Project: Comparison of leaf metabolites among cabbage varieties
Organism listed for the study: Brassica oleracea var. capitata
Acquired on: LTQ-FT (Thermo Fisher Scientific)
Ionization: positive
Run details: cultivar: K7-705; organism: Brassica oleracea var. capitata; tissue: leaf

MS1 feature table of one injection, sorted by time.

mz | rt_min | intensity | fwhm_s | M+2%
391.284 | 14.27 | 1.1e4 | 14 | -
274.006 | 14.27 | 9.3e3 | 12 | -
191.121 | 14.33 | 3.6e4 | 5 | -
610.273 | 14.33 | 1.4e4 | 37 | -
610.295 | 14.33 | 1.1e4 | 48 | -
337.160 | 14.38 | 2.2e4 | 15 | -
818.914 | 14.41 | 1.6e4 | 106 | -
163.088 | 14.47 | 5.1e4 | 15 | -
506.186 | 14.47 | 2.9e4 | 17 | -
428.191 | 14.50 | 3.2e4 | 11 | -
191.118 | 14.50 | 1.8e4 | 14 | -
146.062 | 14.52 | 4.4e4 | 10 | -
1139.650 | 14.52 | 1.9e4 | 35 | -
308.143 | 14.55 | 4.2e4 | 10 | -
754.321 | 14.55 | 1.6e4 | 14 | -
754.299 | 14.55 | 1.6e4 | 18 | -
163.088 | 14.57 | 5.5e4 | 18 | -
146.062 | 14.57 | 5.4e4 | 18 | -
205.100 | 14.57 | 2.9e4 | 12 | -
313.101 | 14.57 | 2.6e4 | 7 | -
292.117 | 14.57 | 2.2e4 | 9 | -
163.091 | 14.59 | 4.5e4 | 15 | -
523.091 | 14.59 | 4.4e4 | 18 | -
308.140 | 14.59 | 3.8e4 | 14 | -
326.101 | 14.59 | 2.5e4 | 4 | -
308.149 | 14.59 | 2.4e4 | 10 | -
1140.653 | 14.59 | 1.7e4 | 20 | -
1123.677 | 14.62 | 5.9e4 | 151 | -
166.085 | 14.62 | 3.7e4 | 11 | -
312.139 | 14.64 | 3.7e4 | 9 | -
207.109 | 14.68 | 3.6e4 | 8 | -
223.563 | 14.68 | 1.3e4 | 9 | -
339.053 | 14.70 | 5.9e4 | 11 | -
207.112 | 14.70 | 5.1e4 | 12 | -
610.274 | 14.70 | 1.5e4 | 32 | -
411.583 | 14.75 | 4.3e4 | 9 | -
224.185 | 14.75 | 1.3e4 | 10 | -
381.033 | 14.75 | 1.3e4 | 11 | -
339.557 | 14.77 | 5.0e4 | 7 | -
659.711 | 14.77 | 3.7e4 | 6 | -
